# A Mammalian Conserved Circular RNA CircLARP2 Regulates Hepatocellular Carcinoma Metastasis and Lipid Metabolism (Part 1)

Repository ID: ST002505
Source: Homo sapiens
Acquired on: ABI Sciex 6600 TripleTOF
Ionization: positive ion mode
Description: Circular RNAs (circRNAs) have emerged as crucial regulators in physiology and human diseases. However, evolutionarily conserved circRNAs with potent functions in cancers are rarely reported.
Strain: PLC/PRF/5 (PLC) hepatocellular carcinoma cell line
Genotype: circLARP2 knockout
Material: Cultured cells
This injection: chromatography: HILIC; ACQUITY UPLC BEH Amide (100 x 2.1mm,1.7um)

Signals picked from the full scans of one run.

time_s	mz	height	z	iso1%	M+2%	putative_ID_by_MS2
559	603.534	5.2e7	1	45	11	C39H71O4+
560	766.573	1.3e8	1	49	14	C44H81NO7P+
560	729.589	9.3e7	1	43	11	C41H82N2O6P+
563	732.552	7.1e9	1	44	11
563	1464.097	5.3e8	1	91	43
564	627.533	1.5e8	1	49	13	C41H71O4+
565	1514.114	6.0e7	1	94	-
567	1490.113	1.9e8	1	98	49
567	623.502	3.2e7	1	46	13	C41H68O5 [M+H-H2O]+
568	782.567	8.0e8	1	50	13
568	764.521	1.2e8	1	45	13
568	1540.130	6.0e7	1	84	44
569	758.567	4.2e9	1	47	12	C42H81NO8P+
569	1516.128	1.5e8	1	96	43
571	808.583	6.0e8	1	51	15
571	577.518	6.1e7	1	47	10	C37H69O4+
571	1566.145	3.7e7	1	98	49
572	790.536	1.7e8	-	-	-	C45H77NO8P+
572	722.510	1.1e8	1	44	14	C41H73NO7P+
572	762.526	2.9e7	1	56	-	PS 34:1, C40H76NO10P [M+H]+
573	649.518	4.0e7	1	45	-
573	791.539	8.2e7	1	28	-
574	834.599	1.3e8	1	50	16	C48H84NO8P [M+H]+
575	1522.116	3.7e7	1	90	54
576	790.572	1.1e9	1	53	15	PC O-38:7, C46H80NO7P [M+H]+
577	720.552	2.9e8	1	47	12	C39H79NO8P+
577	1548.134	6.0e7	1	93	48
577	748.526	2.9e7	1	45	15
578	540.534	1.1e8	1	34	7	C34H70NO3+
579	705.589	6.9e8	1	43	10	C39H82N2O6P+
580	682.560	1.1e8	1	43	13	C40H77NO8 [M+H-H2O]+
580	1463.150	3.1e7	1	81	-
581	700.570	5.7e7	1	42	13	HexCer 34:1;O2, C40H77NO8 [M+H]+
581	520.508	4.5e7	1	40	-	C34H66NO2+
581	816.588	4.8e8	1	56	-	C48H82NO7P [M+H]+
583	1542.145	6.6e7	1	93	45
583	820.582	3.8e7	1	52	-	C47H83NO8P+
584	690.505	1.5e8	1	45	11
584	549.487	8.8e7	1	41	8	C35H65O4+
584	770.567	5.0e7	1	44	17	C43H81NO8P+
585	784.583	2.1e9	1	49	14
585	1568.161	3.6e7	1	98	44
587	740.521	3.0e8	1	46	11	C41H75NO8P+
587	599.502	8.6e7	1	46	10
588	690.541	8.6e8	1	41	-	C38H77NO7P+
590	792.588	1.3e9	1	53	15
590	717.589	1.3e8	1	42	10	SM 35:1;O2, C40H81N2O6P [M+H]+
590	796.582	5.1e7	1	52	14	C45H83NO8P+
590	720.552	5.8e8	1	43	10	C39H79NO8P+
590	716.521	2.1e8	1	43	11	C39H75NO8P+
590	834.599	1.4e8	-	-	-	C48H84NO8P [M+H]+
590	575.502	9.0e7	1	41	-
590	629.549	4.2e7	1	52	11	C41H73O4+
593	818.604	7.4e8	1	53	15
593	766.536	3.7e8	1	47	15
593	835.602	7.9e7	1	31	7
593	1194.816	6.6e7	1	78	41
593	808.583	1.6e8	-	-	-
593	625.518	1.0e8	1	51	12	C41H69O4+
595	860.615	5.0e7	1	57	19
596	716.557	7.8e8	1	44	-	C40H78NO7P [M+H]+
596	1462.120	3.9e7	1	82	-
597	766.572	6.9e8	1	49	-	PC O-36:5, C44H80NO7P [M+H]+
597	1530.145	2.8e7	1	98	-
598	746.567	2.8e9	1	46	11	C41H80NO8P [M+H]+
598	692.557	5.6e8	1	41	10	C38H79NO7P+
599	607.507	7.7e7	1	47	11	C41H67O3+
599	1492.130	5.1e7	1	84	-
600	748.525	1.2e9	1	50	13
600	1496.037	5.9e7	1	94	52
600	1494.082	3.9e7	1	113	-
600	804.588	3.3e7	1	55	-	C47H82NO7P [M+H]+
601	792.588	5.9e8	-	-	-
601	385.273	3.0e7	1	26	-	C25H37O3+
603	796.581	3.0e7	1	50	-	C45H83NO8P+
604	774.541	3.6e8	1	50	15	C45H77NO7P+
604	822.598	2.8e7	1	51	12
605	772.583	1.4e9	1	49	13	C43H82NO8P [M+H]+
605	742.536	1.1e8	1	46	12	C41H77NO8P+
605	601.518	3.4e7	1	46	-	C39H69O4+
607	1490.153	4.7e7	1	80	-
607	718.572	2.6e9	1	45	11	C40H80NO7P [M+H]+
607	1436.139	5.2e7	1	91	38	C80H161N2O14P2+
608	1486.155	3.1e7	1	102	65
610	768.588	9.9e8	1	50	13	C44H83NO7P+
611	742.572	3.4e8	1	47	-
611	766.536	1.1e8	1	49	-	C43H77NO8P+
611	704.557	9.8e7	1	42	-
611	804.588	5.8e7	1	49	-	C47H82NO7P [M+H]+
611	751.545	3.3e7	1	26	-
613	794.603	8.6e8	1	51	14	C46H84NO7P [M+H]+
615	629.549	1.6e8	1	44	11
616	820.619	1.8e8	1	53	15
616	798.599	1.2e8	1	58	13	C45H85NO8P+
618	834.599	5.4e8	1	56	-	C48H84NO8P [M+H]+
619	784.583	5.8e8	1	49	13
619	860.614	1.3e8	1	56	-
619	674.510	1.1e8	1	41	10
619	704.521	3.8e7	1	46	-	C38H75NO8P+
620	780.588	4.4e7	1	55	-	C45H82NO7P [M+H]+
